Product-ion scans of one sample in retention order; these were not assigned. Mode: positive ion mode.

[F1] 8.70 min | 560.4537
Mz = [115.0751, 115.1112, 117.0904, 173.1541, 174.1539, 175.1327, 231.1564, 231.1935, 232.1924, 233.1751, 234.1754, 289.2357, 291.2195, 349.2599, 350.2623, 407.3006, 425.3157, 465.3446, 466.3472, 483.3486, 523.3815, 558.3945];
ab = [17, 58, 50, 100, 19, 82, 27, 40, 23, 69, 20, 12, 29, 36, 12, 21, 15, 20, 23, 13, 25, 13];

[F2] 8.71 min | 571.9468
Mz = [115.1112, 117.0900, 173.1531, 175.1337, 214.1537, 231.1949, 233.1730, 241.1994, 243.1749, 269.7197, 270.2237, 272.1991, 291.2179, 298.7399, 299.2423, 301.2115, 327.7625, 347.2759, 359.2537, 568.9338, 569.4359, 569.9362];
ab = [43, 26, 86, 18, 23, 43, 31, 18, 41, 30, 26, 21, 17, 23, 21, 20, 16, 20, 15, 44, 100, 57];

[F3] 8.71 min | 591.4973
Mz = [155.1084, 171.1364, 173.1527, 227.2066, 232.1830, 266.0893, 333.2144, 435.2608, 543.3983, 547.9310, 568.9294, 580.3963, 581.4282, 582.9538, 583.4470, 587.7686, 587.9143, 588.0834, 588.4107, 588.8763, 588.9162, 589.4073];
ab = [34, 34, 49, 60, 39, 34, 42, 36, 39, 37, 34, 46, 34, 60, 45, 39, 70, 69, 100, 46, 100, 82];

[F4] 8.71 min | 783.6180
Mz = [115.0787, 115.1116, 117.0919, 173.1533, 176.1322, 231.1963, 233.1764, 269.7216, 337.1017, 365.1401, 369.2624, 371.2471, 429.2795, 480.3852, 485.3423, 737.4810, 772.0820, 772.5804, 780.5941, 781.0980, 781.5967, 782.0952];
ab = [4, 10, 13, 10, 4, 10, 9, 6, 5, 8, 5, 5, 4, 6, 4, 4, 4, 9, 81, 100, 75, 27];

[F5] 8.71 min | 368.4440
Mz = [142.0020, 273.2556, 281.9139, 285.8634, 351.2236, 359.7815, 366.1396];
ab = [16, 16, 20, 19, 17, 20, 100];

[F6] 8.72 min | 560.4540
Mz = [101.0982, 115.1103, 117.0904, 141.1123, 173.1538, 175.1314, 176.1358, 231.1963, 232.1957, 233.1737, 234.1775, 251.1958, 289.2451, 291.2154, 292.2177, 293.7253, 319.2180, 336.2516, 349.2542, 407.2981, 465.3373, 557.8908];
ab = [8, 45, 33, 11, 100, 41, 12, 19, 11, 37, 15, 9, 9, 14, 10, 8, 8, 8, 14, 11, 10, 14];

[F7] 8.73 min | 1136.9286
Mz = [157.1305, 173.1539, 231.1980, 233.1686, 234.1776, 573.4116, 582.8911, 1120.8300];
ab = [40, 100, 32, 33, 35, 35, 35, 35];

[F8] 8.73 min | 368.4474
Mz = [117.9603, 366.1379];
ab = [21, 100];

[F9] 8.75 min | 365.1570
Mz = [145.9620, 149.0260, 243.1005, 264.8323];
ab = [100, 91, 91, 86];

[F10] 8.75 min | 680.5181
Mz = [110.1040, 143.0677, 251.0445, 327.0763, 328.0798, 336.7584, 337.1073, 338.1106, 365.1357, 366.1378, 380.8793, 383.1398, 384.1449, 439.2011, 440.2036, 491.3767, 495.2676, 497.2956, 607.4031, 663.4526, 664.4572, 665.4560];
ab = [8, 8, 13, 39, 8, 8, 30, 12, 46, 12, 9, 43, 24, 37, 16, 8, 15, 9, 18, 100, 48, 25];

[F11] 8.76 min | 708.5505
Mz = [147.1245, 304.3033, 327.0751, 327.3431, 337.1068, 365.1358, 366.1410, 383.1401, 384.1452, 413.2758, 437.0461, 439.2047, 440.2044, 495.2666, 496.2631, 543.2840, 607.3925, 663.4539, 664.4557, 665.4632, 666.4434, 706.4955];
ab = [9, 9, 25, 9, 9, 46, 17, 46, 18, 8, 9, 86, 22, 47, 20, 9, 13, 100, 77, 13, 14, 9];

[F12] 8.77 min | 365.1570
Mz = [121.0942, 165.0789, 214.9913, 243.1086, 244.0984];
ab = [78, 87, 100, 83, 96];

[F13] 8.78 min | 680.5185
Mz = [212.1730, 251.0466, 307.1070, 327.0769, 328.0803, 337.1012, 338.1052, 365.1383, 366.1357, 383.1385, 384.1450, 385.1491, 439.2018, 440.2076, 495.2672, 496.2692, 607.3968, 663.4525, 664.4574, 665.4602, 676.4429, 678.4249];
ab = [5, 6, 5, 29, 5, 17, 6, 26, 7, 67, 20, 6, 39, 12, 23, 8, 12, 100, 68, 11, 5, 5];

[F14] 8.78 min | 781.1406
Mz = [115.1116, 116.0821, 117.0915, 118.0958, 173.1523, 174.1559, 175.1348, 231.1966, 233.1763, 291.2166, 309.2271, 337.1021, 365.1354, 369.2600, 406.3281, 429.2814, 487.3177, 679.4557, 772.5714, 773.0872, 779.2776, 779.5684];
ab = [48, 14, 63, 15, 100, 21, 30, 37, 20, 12, 14, 12, 32, 11, 12, 14, 13, 11, 32, 15, 15, 18];

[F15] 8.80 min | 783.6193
Mz = [115.1124, 117.0895, 173.1521, 175.1338, 185.1330, 231.1978, 233.1722, 365.1372, 445.3165, 772.0814, 772.5793, 773.0762, 775.0481, 780.5941, 781.0978, 781.5984, 782.0979];
ab = [7, 5, 10, 3, 2, 6, 5, 5, 2, 4, 4, 2, 2, 77, 100, 48, 18];

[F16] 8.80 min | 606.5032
Mz = [115.1136, 117.0866, 173.1565, 175.1337, 192.9430, 200.8572, 214.1644, 217.1804, 225.1156, 233.1778, 241.1412, 247.2241, 299.2359, 335.1846, 369.2635, 509.8640, 531.9106, 577.7765, 597.9512, 598.4577, 598.9554, 604.5032];
ab = [74, 27, 24, 44, 27, 23, 30, 26, 29, 58, 23, 36, 26, 28, 35, 34, 28, 27, 85, 100, 33, 55];

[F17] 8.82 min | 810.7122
Mz = [141.1104, 145.1227, 146.1260, 157.0858, 217.1792, 218.1803, 255.2350, 289.2383, 290.2428, 291.2480, 361.2906, 362.3011, 365.1349, 433.3484, 505.4078, 506.4085, 507.4115, 577.4594, 578.4737, 649.5283, 793.6428, 794.6451];
ab = [3, 100, 8, 3, 34, 4, 3, 34, 8, 3, 12, 3, 3, 12, 6, 3, 3, 4, 3, 5, 8, 11];

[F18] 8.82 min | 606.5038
Mz = [101.0964, 115.1102, 117.0897, 173.1514, 174.1576, 175.1343, 215.1635, 231.1967, 269.7200, 270.2194, 272.1997, 299.7504, 347.2706, 385.7962, 572.4319, 597.9564, 598.4549, 598.9608, 599.4559, 600.4317, 600.9399, 604.3008];
ab = [8, 18, 22, 36, 10, 15, 9, 10, 21, 8, 8, 9, 12, 13, 10, 84, 100, 17, 20, 37, 18, 12];

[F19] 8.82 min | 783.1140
Mz = [115.1107, 117.0904, 173.1538, 175.1313, 231.1943, 232.1983, 233.1752, 269.7205, 772.0740, 772.5920, 773.0826, 774.5646, 780.5958, 781.0965, 781.6009];
ab = [6, 6, 19, 4, 5, 3, 5, 3, 3, 4, 3, 3, 100, 74, 47];

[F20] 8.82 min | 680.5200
Mz = [251.0464, 252.0473, 327.0788, 328.0774, 337.1031, 365.1359, 366.1375, 383.1412, 384.1484, 385.1441, 439.2018, 440.2044, 464.3646, 495.2677, 496.2685, 497.2801, 551.3162, 607.3945, 608.3917, 663.4530, 664.4529, 665.4604];
ab = [28, 11, 42, 18, 12, 13, 11, 48, 9, 8, 49, 14, 6, 26, 12, 6, 10, 16, 10, 100, 56, 17];

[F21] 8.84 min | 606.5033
Mz = [115.1110, 117.0900, 173.1528, 174.1568, 175.1322, 231.1966, 233.1734, 269.7201, 289.2357, 298.7414, 299.2411, 299.7426, 327.7578, 328.2663, 597.9566, 598.4563, 598.9553, 599.4603, 599.9617, 600.4312, 600.9353, 601.4391];
ab = [11, 16, 24, 10, 12, 13, 8, 14, 6, 7, 7, 5, 8, 7, 100, 52, 26, 8, 5, 21, 13, 15];

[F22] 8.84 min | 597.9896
Mz = [115.0758, 115.1135, 117.0899, 173.1528, 175.1346, 231.1934, 232.1976, 233.1691, 241.2059, 269.7195, 289.2361, 298.7404, 299.2421, 327.7584, 347.2779, 356.7789, 405.3221, 405.3641, 463.3495, 485.3799, 579.4740, 596.4790];
ab = [21, 33, 35, 100, 20, 47, 28, 24, 15, 31, 30, 24, 23, 15, 15, 14, 15, 14, 15, 16, 16, 15];

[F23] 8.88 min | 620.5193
Mz = [115.1130, 158.1239, 173.1526, 214.1526, 233.1778, 269.7274, 274.7826, 309.2061, 327.7569, 347.2814, 365.1259, 366.1333, 381.2715, 554.2504, 611.9534, 616.9367, 617.4324, 617.9380, 618.1384, 618.4388, 618.5172, 618.8682];
ab = [30, 30, 73, 33, 38, 46, 30, 32, 53, 47, 35, 32, 33, 35, 43, 83, 99, 100, 65, 54, 40, 32];

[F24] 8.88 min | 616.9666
Mz = [173.1555, 174.1649, 231.2005, 303.2361, 323.2553, 338.1063, 342.2830, 366.1395, 366.2893, 385.3040, 446.7798, 463.3466, 476.3725, 481.3714, 528.1479, 542.8469, 608.4240, 612.4675, 612.9685, 613.9273, 614.4886, 614.9573];
ab = [73, 44, 100, 48, 42, 62, 46, 44, 44, 48, 42, 46, 54, 48, 44, 44, 56, 56, 87, 48, 44, 42];

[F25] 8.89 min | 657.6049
Mz = [107.0846, 135.1152, 149.1330, 174.1615, 175.1284, 203.1573, 276.7141, 301.9083, 339.2897, 340.2926, 341.2933, 357.3009, 358.3068, 457.2798, 598.3819, 603.5350, 604.5322, 605.5412, 612.4163, 621.5397, 622.5502, 623.5573];
ab = [8, 21, 6, 8, 7, 8, 9, 7, 100, 26, 7, 9, 12, 7, 7, 52, 14, 10, 8, 18, 8, 10];

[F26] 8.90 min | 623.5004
Mz = [173.1509, 175.1310, 233.1727, 269.7149, 298.7179, 381.2834, 597.9600, 598.1096, 610.1551, 611.9669, 612.4870, 617.4736, 619.4507, 619.9162, 620.1050, 620.4857, 620.7567, 620.9109, 620.9858, 621.4277, 621.4877, 621.9781];
ab = [14, 17, 22, 11, 11, 11, 15, 11, 11, 11, 14, 12, 15, 26, 11, 69, 11, 15, 100, 14, 57, 13];

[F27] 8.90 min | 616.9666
Mz = [115.1120, 173.1531, 186.1224, 233.1777, 235.1158, 251.1565, 261.2052, 278.1380, 302.9628, 316.1636, 320.9255, 359.2614, 360.8647, 371.3064, 385.8000, 532.8556, 595.4286, 608.4248, 611.9755, 612.4802, 612.9280, 613.9257];
ab = [51, 31, 31, 32, 28, 29, 29, 33, 31, 31, 29, 33, 31, 32, 32, 31, 36, 44, 100, 31, 68, 47];

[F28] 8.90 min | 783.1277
Mz = [115.1132, 117.0891, 157.1187, 173.1528, 174.1571, 175.1339, 214.1486, 231.1947, 233.1747, 291.2127, 365.1378, 365.2903, 369.2629, 472.8644, 503.3592, 772.0868, 772.5728, 780.5945, 780.9390, 781.0977, 781.4958, 781.5987];
ab = [5, 8, 4, 12, 4, 5, 2, 11, 5, 3, 8, 2, 2, 2, 3, 3, 4, 92, 3, 100, 3, 45];

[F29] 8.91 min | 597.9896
Mz = [115.1115, 117.0903, 173.1539, 174.1575, 175.1314, 231.1943, 233.1747, 241.1997, 243.1746, 269.7191, 270.2208, 272.1968, 289.2379, 298.7402, 299.2407, 301.2164, 327.7612, 328.2686, 347.2762, 385.8033, 405.3186, 407.2975];
ab = [45, 18, 100, 10, 12, 30, 32, 18, 26, 52, 16, 14, 22, 32, 13, 16, 18, 10, 11, 10, 9, 8];

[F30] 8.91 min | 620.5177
Mz = [117.0900, 126.1052, 173.1550, 233.1771, 307.1469, 359.2499, 359.9512, 370.7953, 385.3001, 399.8151, 481.8776, 482.8688, 566.1366, 611.9727, 612.9720, 616.9423, 617.4493, 617.4604, 617.7963, 617.9374, 618.1294, 618.4272];
ab = [78, 29, 40, 37, 38, 34, 33, 30, 33, 30, 33, 34, 33, 50, 43, 50, 86, 100, 86, 81, 31, 36];

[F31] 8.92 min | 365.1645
Mz = [192.9484, 243.0936, 305.0842, 309.1257, 310.2278];
ab = [100, 95, 95, 95, 100];

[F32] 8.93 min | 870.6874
Mz = [101.0943, 115.1107, 117.0908, 173.1536, 174.1559, 175.1336, 226.9508, 231.1960, 233.1731, 255.1567, 311.2215, 349.2703, 359.2576, 369.2520, 428.3163, 480.3971, 786.0552, 867.6572, 868.0311, 868.1594, 868.6596, 869.1620];
ab = [4, 11, 13, 25, 12, 17, 4, 12, 8, 6, 4, 6, 4, 5, 6, 7, 7, 78, 5, 100, 63, 24];

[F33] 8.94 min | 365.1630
Mz = [164.0791, 192.9485, 243.1011, 331.2179, 345.2726, 348.3309, 363.2366];
ab = [66, 69, 100, 69, 83, 69, 72];

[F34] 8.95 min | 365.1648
Mz = [107.9659, 141.1127, 226.9449];
ab = [95, 100, 86];

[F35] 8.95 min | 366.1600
Mz = [214.9686, 239.0587, 243.1040, 364.1353];
ab = [75, 71, 100, 71];

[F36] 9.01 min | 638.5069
Mz = [115.1110, 173.1545, 227.1993, 231.1962, 233.1757, 234.1800, 272.0473, 298.7452, 321.2565, 330.7402, 356.7761, 427.3015, 621.4214, 626.9844, 627.4763, 627.9811, 629.4542, 629.9550, 635.4896, 635.9914, 636.4921, 636.9968];
ab = [10, 16, 7, 23, 15, 7, 8, 8, 8, 8, 8, 7, 11, 27, 26, 17, 11, 17, 97, 100, 66, 20];

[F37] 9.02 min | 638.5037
Mz = [115.1115, 117.0892, 173.1523, 174.1562, 231.1972, 233.1743, 269.7192, 270.2221, 272.7006, 298.7410, 327.7570, 626.9722, 627.4749, 627.9811, 628.4785, 629.4575, 629.9533, 630.4537, 635.4891, 635.9916, 636.4902, 636.9929];
ab = [12, 8, 12, 5, 10, 9, 5, 4, 4, 7, 5, 26, 17, 10, 4, 6, 5, 5, 100, 98, 59, 17];

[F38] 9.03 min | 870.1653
Mz = [115.0058, 115.0762, 115.1119, 117.0909, 173.1533, 174.1537, 175.1309, 185.1325, 231.1946, 233.1760, 255.1518, 289.2373, 371.2682, 387.2698, 414.8297, 455.3136, 487.3181, 567.1735, 867.1387, 867.6564, 868.1592, 868.6602];
ab = [5, 6, 13, 9, 31, 7, 6, 8, 20, 14, 4, 6, 5, 8, 5, 5, 9, 5, 6, 100, 92, 73];

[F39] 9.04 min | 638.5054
Mz = [115.1109, 117.0905, 173.1537, 175.1345, 231.1946, 233.1729, 269.7194, 270.2240, 298.7418, 299.2368, 327.7615, 626.9774, 627.4780, 627.9795, 628.4813, 629.4580, 629.9553, 630.4652, 635.4898, 635.9919, 636.4941, 636.9935];
ab = [8, 7, 16, 4, 8, 7, 6, 3, 4, 3, 4, 20, 24, 11, 5, 6, 5, 4, 100, 99, 53, 13];

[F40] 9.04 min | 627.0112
Mz = [115.1119, 117.0887, 173.1525, 174.1554, 214.1592, 231.1968, 233.1740, 243.1765, 269.7176, 289.2364, 298.7396, 299.2397, 301.2194, 327.7635, 330.2360, 347.2803, 356.7858, 619.4472, 623.4754, 624.7917, 625.1273, 625.4611];
ab = [36, 27, 100, 24, 26, 60, 51, 34, 53, 28, 38, 62, 33, 28, 29, 28, 37, 31, 41, 31, 50, 44];

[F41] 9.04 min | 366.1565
Mz = [158.9628, 216.8410, 243.1014, 245.1873, 267.1513, 283.2346];
ab = [96, 96, 96, 86, 100, 86];

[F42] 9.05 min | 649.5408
Mz = [107.9683, 115.1147, 117.0920, 121.0402, 173.1564, 221.9946, 227.2058, 297.1500, 310.2809, 337.1036, 338.1118, 395.8701, 457.8460, 583.9824, 619.9679, 637.4401, 641.1348, 645.9586, 646.4607, 646.5474, 646.9747, 647.4567];
ab = [20, 37, 18, 20, 39, 20, 19, 23, 20, 100, 28, 19, 21, 19, 20, 23, 24, 30, 54, 30, 36, 44];

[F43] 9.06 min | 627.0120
Mz = [115.1124, 117.0906, 173.1529, 174.1561, 175.1326, 214.1550, 231.1960, 233.1747, 234.1786, 243.1778, 269.7205, 270.2226, 289.2386, 298.7423, 327.7597, 347.2808, 357.2866, 385.7977, 619.7923, 624.7953, 625.1306, 625.4605];
ab = [30, 41, 100, 18, 13, 15, 40, 36, 12, 15, 41, 21, 13, 49, 12, 12, 15, 13, 13, 44, 27, 23];

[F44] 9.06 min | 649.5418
Mz = [115.1125, 157.1258, 159.1409, 173.1565, 233.1671, 280.1746, 309.2019, 322.2664, 335.2068, 337.1031, 441.3008, 481.8844, 637.4536, 640.9897, 641.5189, 645.1229, 645.4714, 645.9523, 646.4529, 646.8005, 646.9633, 647.4628];
ab = [21, 21, 25, 56, 24, 25, 24, 24, 21, 100, 26, 34, 38, 58, 22, 23, 23, 85, 79, 22, 69, 61];

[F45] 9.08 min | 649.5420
Mz = [115.1121, 117.0889, 158.0791, 173.1541, 185.1365, 231.1971, 337.1053, 338.2310, 370.8011, 420.2207, 625.7629, 627.9703, 637.9531, 641.0011, 641.4992, 645.9542, 646.4573, 646.5474, 646.8255, 646.9542, 647.4537, 647.9688];
ab = [34, 26, 17, 40, 19, 21, 34, 26, 16, 16, 17, 17, 22, 28, 18, 62, 100, 16, 20, 47, 34, 21];

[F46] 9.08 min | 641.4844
Mz = [115.1115, 173.1531, 214.1551, 231.1970, 243.1763, 272.1983, 291.2136, 301.2187, 371.2408, 621.4157, 629.4550, 629.9572, 630.4563, 637.9684, 638.4703, 638.9712, 639.4700, 639.9708];
ab = [5, 7, 5, 4, 3, 4, 2, 2, 3, 2, 6, 6, 4, 78, 100, 65, 19, 6];

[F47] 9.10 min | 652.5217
Mz = [115.1131, 116.1150, 117.0907, 177.1099, 231.1935, 283.7364, 316.1990, 337.1083, 356.7711, 368.2556, 564.4305, 619.5168, 627.4863, 627.9977, 641.4920, 641.9857, 648.9474, 649.4318, 649.5103, 650.0080, 650.5080, 651.0110];
ab = [12, 4, 5, 4, 4, 4, 6, 15, 4, 5, 4, 5, 8, 8, 5, 5, 18, 15, 100, 68, 49, 20];

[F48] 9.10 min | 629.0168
Mz = [115.1121, 173.1535, 174.1561, 175.1309, 214.1547, 231.1951, 233.1750, 241.1992, 269.7192, 270.2209, 272.1949, 289.2390, 298.7410, 299.2426, 301.2172, 327.7614, 330.2393, 356.7846, 405.3212, 626.7780, 626.9764, 627.4777];
ab = [33, 70, 11, 14, 8, 31, 19, 8, 25, 17, 7, 10, 26, 14, 16, 12, 11, 7, 14, 8, 100, 75];

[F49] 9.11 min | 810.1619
Mz = [101.0983, 115.1090, 117.0888, 173.1533, 174.1562, 231.1974, 233.1745, 269.7210, 311.2162, 358.2258, 418.2988, 509.3387, 626.8470, 640.4542, 640.9500, 641.4341, 763.5404, 784.1971, 785.4058, 807.0037, 807.5392, 808.5801];
ab = [58, 66, 97, 97, 63, 89, 53, 58, 58, 68, 50, 53, 61, 95, 100, 87, 68, 76, 55, 61, 55, 63];

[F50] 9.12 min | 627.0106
Mz = [115.1111, 117.0905, 173.1531, 175.1312, 231.1953, 233.1736, 243.1740, 269.7205, 270.2194, 272.1951, 289.2372, 291.2162, 298.7394, 327.7565, 347.2840, 356.7836, 385.8026, 386.2982, 405.3174, 624.7957, 625.1334, 625.4619];
ab = [45, 39, 100, 20, 54, 20, 16, 32, 22, 18, 23, 17, 40, 22, 21, 15, 10, 12, 14, 12, 14, 11];

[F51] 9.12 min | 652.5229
Mz = [121.1056, 177.0913, 284.2488, 316.9842, 337.1043, 338.1078, 581.3900, 619.6155, 626.7723, 626.9835, 627.4761, 636.6262, 641.4862, 648.4310, 648.9295, 649.4213, 649.5057, 649.9322, 650.0056, 650.1326, 650.5067, 651.0118];
ab = [7, 7, 6, 7, 31, 9, 9, 7, 7, 7, 9, 8, 13, 7, 17, 7, 100, 16, 88, 7, 35, 28];

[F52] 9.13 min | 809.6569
Mz = [101.0962, 115.0782, 115.1108, 117.0920, 139.1123, 157.1205, 173.1533, 174.1561, 209.0683, 227.1244, 231.1977, 328.2646, 365.1373, 405.3199, 447.7385, 494.3695, 640.4276, 640.9639, 714.5891, 779.5271, 801.6171, 807.5471];
ab = [32, 68, 97, 100, 32, 32, 55, 33, 38, 39, 47, 39, 50, 32, 32, 32, 42, 44, 38, 35, 36, 36];

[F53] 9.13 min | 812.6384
Mz = [115.1112, 117.0882, 173.1531, 175.1355, 203.1629, 233.1724, 285.1914, 289.2414, 312.2234, 354.8470, 365.1335, 430.8586, 566.7895, 599.4130, 625.9561, 641.4407, 802.1760, 809.6144, 810.0256, 810.1177, 810.6158, 811.1179];
ab = [8, 6, 24, 10, 6, 7, 6, 11, 7, 7, 7, 6, 6, 6, 7, 12, 7, 52, 7, 100, 39, 38];

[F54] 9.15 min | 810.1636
Mz = [115.1134, 117.0911, 155.1233, 157.1168, 173.1533, 174.1522, 175.1351, 231.1920, 233.1730, 307.2516, 313.1834, 369.2672, 387.2735, 429.2764, 545.4674, 638.5138, 640.4531, 695.9361, 807.6744, 808.0884, 808.4445, 808.6147];
ab = [24, 37, 13, 20, 100, 20, 47, 41, 27, 12, 11, 13, 14, 24, 12, 11, 24, 13, 13, 12, 14, 23];

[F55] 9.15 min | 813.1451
Mz = [115.1089, 116.1171, 117.0889, 159.1331, 173.1537, 190.1501, 231.1957, 243.1800, 298.7350, 349.2814, 387.2760, 640.9286, 801.0956, 801.6584, 809.6115, 810.1152, 810.6191, 810.7979, 811.1127, 811.4247, 811.6130, 811.6292];
ab = [24, 9, 15, 6, 25, 7, 9, 6, 6, 6, 6, 6, 9, 11, 57, 100, 42, 6, 18, 8, 9, 7];

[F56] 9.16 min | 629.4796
Mz = [115.1105, 117.0926, 173.1535, 175.1340, 214.1539, 231.1976, 233.1757, 241.1998, 243.1769, 269.7197, 272.1965, 298.7418, 301.2137, 330.2379, 330.7431, 356.7785, 357.2829, 405.3251, 626.4490, 626.9735, 627.4777, 627.9764];
ab = [49, 17, 79, 25, 18, 24, 24, 14, 14, 24, 23, 20, 31, 14, 14, 21, 15, 15, 25, 68, 100, 43];

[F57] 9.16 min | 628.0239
Mz = [115.1116, 117.0900, 159.1332, 173.1536, 174.1582, 214.1515, 231.1949, 233.1735, 269.7187, 272.1973, 289.2364, 291.2122, 298.7423, 299.2402, 328.2677, 356.7808, 357.2819, 624.7963, 625.1289, 625.4702, 625.7955, 626.4479];
ab = [50, 64, 32, 100, 39, 33, 67, 57, 99, 29, 33, 33, 35, 52, 38, 34, 29, 65, 44, 53, 35, 58];

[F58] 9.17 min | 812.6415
Mz = [115.1127, 157.1082, 173.1534, 175.1346, 233.1726, 247.1897, 291.2163, 321.2284, 348.2754, 357.7858, 365.1382, 371.2440, 429.2823, 446.3265, 496.3701, 561.4023, 771.8588, 801.1041, 809.6146, 810.1187, 810.6197, 811.1220];
ab = [10, 3, 16, 6, 5, 3, 5, 4, 3, 4, 5, 4, 4, 4, 4, 4, 3, 7, 95, 100, 73, 16];

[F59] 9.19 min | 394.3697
Mz = [107.9638, 119.0686, 127.1433, 134.0967, 135.0977, 141.1174, 148.1198, 151.0938, 158.9677, 159.1156, 183.2100, 195.1201, 251.1781, 252.0490, 322.2542, 323.2364, 323.2624, 339.1784, 347.3190, 375.3056, 378.3278, 379.3022];
ab = [20, 19, 19, 100, 19, 19, 20, 23, 18, 33, 25, 22, 20, 19, 25, 16, 29, 19, 17, 17, 15, 18];

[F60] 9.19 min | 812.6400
Mz = [115.1113, 116.1165, 117.0904, 173.1532, 174.1574, 175.1319, 231.1970, 233.1759, 234.1930, 311.2174, 365.1364, 366.1395, 429.2798, 601.4285, 793.1866, 802.1652, 809.6167, 809.7510, 810.0226, 810.1177, 810.6173, 811.1177];
ab = [12, 5, 19, 21, 8, 6, 7, 6, 4, 6, 11, 5, 4, 5, 5, 4, 95, 5, 5, 100, 88, 32];

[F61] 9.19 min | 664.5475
Mz = [115.0783, 115.1115, 159.1347, 173.1562, 231.1947, 271.1956, 330.2417, 366.1297, 603.4944, 656.0090, 656.1623, 657.4969, 658.4678, 661.4324, 661.4762, 661.8195, 662.1650, 662.2930, 662.5003, 662.7330, 662.8252, 663.0248];
ab = [26, 56, 22, 45, 28, 25, 25, 38, 22, 100, 30, 24, 27, 35, 36, 29, 27, 25, 24, 31, 27, 25];

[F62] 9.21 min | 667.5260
Mz = [115.1099, 117.0927, 173.1512, 175.1277, 233.1740, 272.2082, 327.7570, 387.2696, 428.2422, 480.3775, 656.0000, 656.4929, 657.0031, 657.5130, 658.4814, 659.4785, 664.1608, 664.5127, 665.0099, 665.5106, 665.7970, 666.0079];
ab = [8, 14, 16, 8, 6, 5, 7, 5, 5, 5, 10, 9, 11, 7, 9, 6, 7, 94, 100, 28, 6, 25];

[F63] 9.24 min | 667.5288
Mz = [115.1108, 117.0908, 173.1530, 175.1312, 231.1945, 233.1741, 269.7208, 272.1945, 289.2343, 298.7409, 327.7635, 387.2685, 655.9944, 656.4949, 656.9977, 658.4741, 658.9774, 659.4818, 664.5097, 665.0120, 665.5138, 666.0145];
ab = [10, 5, 17, 3, 6, 4, 4, 3, 3, 2, 3, 3, 13, 11, 5, 5, 3, 4, 100, 78, 47, 12];

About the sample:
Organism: Homo sapiens
Acquired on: maXis
Sample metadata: material: skin swab
Data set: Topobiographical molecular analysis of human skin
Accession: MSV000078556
